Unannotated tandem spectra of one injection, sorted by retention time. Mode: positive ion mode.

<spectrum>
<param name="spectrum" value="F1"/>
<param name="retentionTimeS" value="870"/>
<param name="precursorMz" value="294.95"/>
<mzs>294.9524 184.0193 250.9884 240.0825 128.9541 269.0343 157.0493 203.0908 235.1249 149.8311 212.8610 182.0014 115.8621</mzs>
<intensities>100.0 15.2 11.1 8.6 7.9 6.6 3.2 2.3 2.2 2.0 1.9 1.8 1.8</intensities>
</spectrum>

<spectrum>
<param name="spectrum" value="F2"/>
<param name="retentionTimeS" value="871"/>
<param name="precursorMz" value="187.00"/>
<mzs>104.9930 88.0224 181.0291 83.0865 163.0184 142.0690</mzs>
<intensities>100.0 40.2 5.9 5.7 4.5 2.1</intensities>
</spectrum>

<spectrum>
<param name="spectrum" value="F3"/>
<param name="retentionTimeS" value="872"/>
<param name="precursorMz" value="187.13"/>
<mzs>104.9931 187.1270 88.0224 83.0864 181.0292 105.9962 142.0689 163.0188</mzs>
<intensities>100.0 53.1 37.9 5.5 2.8 2.4 2.3 2.2</intensities>
</spectrum>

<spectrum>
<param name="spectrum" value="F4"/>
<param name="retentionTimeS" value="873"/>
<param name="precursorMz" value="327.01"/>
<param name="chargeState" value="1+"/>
<mzs>98.9850 174.9927 251.0009 128.9541 327.0103</mzs>
<intensities>100.0 54.0 21.3 2.9 2.7</intensities>
</spectrum>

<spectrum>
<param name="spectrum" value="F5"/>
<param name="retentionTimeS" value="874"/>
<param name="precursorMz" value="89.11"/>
<mzs>72.0818 72.0454 70.0661 71.0693 73.0851</mzs>
<intensities>100.0 21.1 19.0 2.9 2.6</intensities>
</spectrum>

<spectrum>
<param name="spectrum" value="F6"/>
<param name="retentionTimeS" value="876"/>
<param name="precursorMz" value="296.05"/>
<mzs>184.0198 240.0828 250.9893 269.0348 88.0768 128.9542 234.9197 113.9091 244.0564 89.0546 212.8701 75.0466</mzs>
<intensities>100.0 52.6 29.8 21.6 16.5 16.1 4.4 4.1 3.8 3.5 3.5 2.7</intensities>
</spectrum>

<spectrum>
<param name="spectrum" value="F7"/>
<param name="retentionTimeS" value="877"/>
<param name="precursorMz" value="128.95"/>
<mzs>87.0675 62.9828 70.0410 83.0865 69.0708 112.0764 86.0973 112.0511 126.0006 65.0127</mzs>
<intensities>100.0 43.9 14.4 10.2 6.0 4.3 4.1 2.6 2.3 2.0</intensities>
</spectrum>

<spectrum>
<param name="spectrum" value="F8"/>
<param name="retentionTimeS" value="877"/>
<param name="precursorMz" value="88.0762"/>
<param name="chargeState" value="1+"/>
<mzs>88.0766 70.0661 72.0818 72.0454</mzs>
<intensities>100.0 24.4 22.9 6.9</intensities>
</spectrum>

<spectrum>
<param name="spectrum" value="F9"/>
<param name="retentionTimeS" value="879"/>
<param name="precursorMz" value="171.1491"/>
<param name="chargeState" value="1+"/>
<mzs>171.1497 89.0718 72.0454 83.0866</mzs>
<intensities>100.0 47.1 23.5 4.6</intensities>
</spectrum>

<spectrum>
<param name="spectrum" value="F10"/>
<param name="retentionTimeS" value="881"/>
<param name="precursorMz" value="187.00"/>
<mzs>104.9930 88.0224 163.0184 83.0864 181.0286</mzs>
<intensities>100.0 26.4 4.0 3.7 3.2</intensities>
</spectrum>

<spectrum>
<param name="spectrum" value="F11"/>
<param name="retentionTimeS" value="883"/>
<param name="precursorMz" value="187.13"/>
<mzs>104.9930 187.1269 88.0224 83.0865 105.9964 181.0288</mzs>
<intensities>100.0 35.2 26.0 3.4 2.3 2.3</intensities>
</spectrum>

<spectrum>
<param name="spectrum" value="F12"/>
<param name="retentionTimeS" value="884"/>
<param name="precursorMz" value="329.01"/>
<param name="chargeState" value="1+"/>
<mzs>98.9849 174.9927 176.9895 252.9975 251.0010 128.9540 244.9344</mzs>
<intensities>100.0 39.9 19.2 12.3 7.4 4.3 2.4</intensities>
</spectrum>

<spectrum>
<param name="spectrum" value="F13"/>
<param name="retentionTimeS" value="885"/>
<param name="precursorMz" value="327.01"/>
<mzs>98.9850 174.9927 251.0008 327.0089</mzs>
<intensities>100.0 73.8 26.1 3.7</intensities>
</spectrum>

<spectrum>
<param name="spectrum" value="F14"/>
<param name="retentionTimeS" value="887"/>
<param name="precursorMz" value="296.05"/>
<mzs>184.0199 240.0821 250.9894 128.9543 269.0356 88.0765 101.0604 100.9111 87.0451 64.0509</mzs>
<intensities>100.0 50.1 42.1 34.9 24.2 9.4 4.7 3.9 3.7 3.7</intensities>
</spectrum>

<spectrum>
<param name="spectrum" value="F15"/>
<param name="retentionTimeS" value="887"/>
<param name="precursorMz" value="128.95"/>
<mzs>87.0674 62.9828 70.0409 69.0709 55.0553 83.0866 112.0762 88.0766 57.0707 89.0194 71.0501 101.1218</mzs>
<intensities>100.0 67.0 9.5 8.6 4.6 4.5 3.0 2.5 2.4 2.2 2.1 2.1</intensities>
</spectrum>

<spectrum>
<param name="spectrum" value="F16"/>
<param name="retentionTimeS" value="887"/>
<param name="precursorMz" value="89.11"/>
<mzs>72.0818 72.0455 70.0662 73.0852</mzs>
<intensities>100.0 22.2 19.5 3.1</intensities>
</spectrum>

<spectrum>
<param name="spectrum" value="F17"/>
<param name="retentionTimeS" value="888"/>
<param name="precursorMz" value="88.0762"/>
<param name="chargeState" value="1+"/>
<mzs>88.0766 70.0662 72.0818 72.0454</mzs>
<intensities>100.0 25.0 23.5 6.7</intensities>
</spectrum>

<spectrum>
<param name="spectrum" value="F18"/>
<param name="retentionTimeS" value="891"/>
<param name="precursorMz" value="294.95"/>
<mzs>294.9528 128.9545 184.0198 240.0827 269.0364 250.9884 88.0765 278.2224 289.7467 71.0354</mzs>
<intensities>100.0 14.7 12.2 7.6 3.5 3.4 2.2 1.8 1.7 1.5</intensities>
</spectrum>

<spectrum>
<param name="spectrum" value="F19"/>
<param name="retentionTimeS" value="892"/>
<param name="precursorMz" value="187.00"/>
<mzs>104.9931 88.0225 163.0189 181.0295 83.0866</mzs>
<intensities>100.0 24.2 3.8 3.5 2.5</intensities>
</spectrum>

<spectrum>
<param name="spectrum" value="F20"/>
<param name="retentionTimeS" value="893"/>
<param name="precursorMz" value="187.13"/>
<mzs>104.9931 187.1270 88.0225 83.0865 105.9967</mzs>
<intensities>100.0 27.9 23.1 2.6 2.3</intensities>
</spectrum>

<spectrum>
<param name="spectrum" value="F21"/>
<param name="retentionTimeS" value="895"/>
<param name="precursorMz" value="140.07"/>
<mzs>116.9866 134.9971 98.9762 140.0688 112.0877 74.0975 85.0770 56.9659 98.0721 71.9528 71.0614 117.9901 113.0465 58.0664</mzs>
<intensities>100.0 86.7 84.6 37.0 25.6 13.7 13.0 9.6 8.2 4.3 3.1 2.8 2.6 2.6</intensities>
</spectrum>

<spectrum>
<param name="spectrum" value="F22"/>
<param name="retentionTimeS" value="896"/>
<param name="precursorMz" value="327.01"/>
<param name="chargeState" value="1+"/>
<mzs>98.9850 174.9929 251.0010 327.0107 128.9542</mzs>
<intensities>100.0 56.8 23.5 5.1 2.4</intensities>
</spectrum>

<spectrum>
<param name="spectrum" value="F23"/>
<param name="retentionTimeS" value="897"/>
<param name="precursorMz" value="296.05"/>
<mzs>184.0198 240.0829 250.9889 269.0359 128.9541 88.0767 287.9758 168.0431 79.8912 69.0716 74.0081 54.0527</mzs>
<intensities>100.0 58.2 36.8 28.0 27.1 20.2 5.3 4.8 3.8 3.6 3.3 2.9</intensities>
</spectrum>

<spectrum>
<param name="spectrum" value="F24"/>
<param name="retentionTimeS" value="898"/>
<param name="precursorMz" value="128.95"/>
<mzs>87.0675 62.9828 112.0766 83.0864 55.0553 69.0709</mzs>
<intensities>100.0 83.6 8.3 4.4 4.1 4.1</intensities>
</spectrum>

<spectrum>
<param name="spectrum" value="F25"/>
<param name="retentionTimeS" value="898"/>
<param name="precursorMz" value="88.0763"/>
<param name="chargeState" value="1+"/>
<mzs>88.0766 70.0662 72.0818 72.0454</mzs>
<intensities>100.0 23.9 22.9 7.4</intensities>
</spectrum>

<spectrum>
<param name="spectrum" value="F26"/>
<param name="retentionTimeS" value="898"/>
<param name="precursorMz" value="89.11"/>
<mzs>72.0818 72.0454 70.0662 73.0851 71.0696</mzs>
<intensities>100.0 22.0 17.3 2.9 2.6</intensities>
</spectrum>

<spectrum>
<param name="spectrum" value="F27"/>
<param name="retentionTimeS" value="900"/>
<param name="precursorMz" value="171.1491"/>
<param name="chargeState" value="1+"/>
<mzs>171.1498 89.0718 72.0454 83.0865 125.1076</mzs>
<intensities>100.0 40.9 20.2 3.8 0.9</intensities>
</spectrum>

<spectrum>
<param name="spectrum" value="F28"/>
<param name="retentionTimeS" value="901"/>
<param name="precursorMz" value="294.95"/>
<mzs>294.9525 184.0199 212.9752 250.9882 128.9538 269.0366 240.0799 157.0508 212.8628 203.0923 101.0604 143.8348 62.9827</mzs>
<intensities>100.0 16.2 10.7 9.4 6.7 6.5 4.7 2.4 2.2 1.9 1.6 1.6 1.4</intensities>
</spectrum>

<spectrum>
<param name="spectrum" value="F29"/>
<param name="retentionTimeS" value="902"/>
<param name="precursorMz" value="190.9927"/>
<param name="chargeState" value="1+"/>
<mzs>190.9934 62.9828 149.0241 146.0134 147.0035 89.1262 91.9751 92.9302</mzs>
<intensities>100.0 24.6 18.9 3.4 3.1 2.0 1.8 1.7</intensities>
</spectrum>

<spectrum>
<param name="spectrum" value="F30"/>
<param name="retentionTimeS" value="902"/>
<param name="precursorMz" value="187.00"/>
<mzs>104.9931 88.0225 163.0185 181.0291 83.0865</mzs>
<intensities>100.0 26.3 4.5 4.5 4.0</intensities>
</spectrum>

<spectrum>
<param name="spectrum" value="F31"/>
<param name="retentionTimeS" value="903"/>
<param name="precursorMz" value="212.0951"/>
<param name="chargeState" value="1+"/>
<mzs>212.0960 62.9829 154.0453 194.9650 88.0767 90.0924 168.9855 152.0471 123.0121 128.9540 152.1994 174.9235</mzs>
<intensities>100.0 28.8 6.2 4.1 3.5 2.2 1.3 1.1 0.7 0.7 0.7 0.7</intensities>
</spectrum>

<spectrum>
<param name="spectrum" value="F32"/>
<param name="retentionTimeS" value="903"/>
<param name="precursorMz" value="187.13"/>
<mzs>104.9931 187.1270 88.0225 83.0865 181.0295</mzs>
<intensities>100.0 37.9 30.3 3.8 2.4</intensities>
</spectrum>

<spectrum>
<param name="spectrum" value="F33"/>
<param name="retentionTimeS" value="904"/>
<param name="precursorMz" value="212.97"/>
<mzs>62.9828 88.0766 194.9650 154.0448 168.9853 131.0821</mzs>
<intensities>100.0 19.9 12.7 11.9 3.2 3.2</intensities>
</spectrum>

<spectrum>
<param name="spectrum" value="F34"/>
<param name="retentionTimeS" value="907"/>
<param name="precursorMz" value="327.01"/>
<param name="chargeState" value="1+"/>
<mzs>98.9850 174.9929 251.0009</mzs>
<intensities>100.0 58.8 23.5</intensities>
</spectrum>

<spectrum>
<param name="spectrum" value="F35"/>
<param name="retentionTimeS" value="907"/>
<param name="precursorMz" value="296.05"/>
<mzs>184.0198 250.9888 240.0826 269.0355 88.0767 212.9752 251.2652 252.9657</mzs>
<intensities>100.0 82.1 56.9 49.8 20.0 7.8 4.6 4.5</intensities>
</spectrum>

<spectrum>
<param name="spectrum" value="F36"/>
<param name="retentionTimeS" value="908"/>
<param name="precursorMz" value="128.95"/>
<mzs>87.0675 62.9828 70.0409 83.0865 55.0552 112.0760</mzs>
<intensities>100.0 16.5 8.6 3.9 2.4 2.3</intensities>
</spectrum>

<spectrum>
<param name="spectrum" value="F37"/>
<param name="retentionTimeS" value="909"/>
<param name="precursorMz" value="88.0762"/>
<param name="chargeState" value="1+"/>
<mzs>88.0766 70.0662 72.0818 72.0454 71.0694</mzs>
<intensities>100.0 25.1 23.1 7.3 0.7</intensities>
</spectrum>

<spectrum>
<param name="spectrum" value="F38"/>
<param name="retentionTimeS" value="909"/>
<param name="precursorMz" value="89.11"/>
<mzs>72.0818 70.0662 72.0454 73.0851</mzs>
<intensities>100.0 22.8 22.2 2.4</intensities>
</spectrum>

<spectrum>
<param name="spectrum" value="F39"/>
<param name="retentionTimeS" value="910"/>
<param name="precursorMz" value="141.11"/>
<mzs>141.1140 112.0877 85.0770 98.0722 116.9866 134.9970 98.9762 58.0662 71.0614 74.0974 113.0911 119.0193 113.0464 56.9659 136.0009 117.9900</mzs>
<intensities>100.0 46.2 25.6 14.4 11.5 9.7 8.7 5.4 4.1 3.4 2.8 2.6 1.3 1.3 1.2 1.1</intensities>
</spectrum>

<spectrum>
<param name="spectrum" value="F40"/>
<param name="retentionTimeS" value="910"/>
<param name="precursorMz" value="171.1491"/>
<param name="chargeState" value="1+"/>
<mzs>171.1498 89.0718 72.0454 83.0865 125.1082 55.0554</mzs>
<intensities>100.0 46.3 19.7 4.5 2.1 1.0</intensities>
</spectrum>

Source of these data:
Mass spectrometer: Q Exactive
Study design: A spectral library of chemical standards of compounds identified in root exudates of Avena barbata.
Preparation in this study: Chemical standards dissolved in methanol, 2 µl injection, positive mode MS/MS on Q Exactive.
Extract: methanol
Run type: standard
Method: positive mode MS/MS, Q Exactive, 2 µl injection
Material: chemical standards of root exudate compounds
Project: Library of exudate compounds
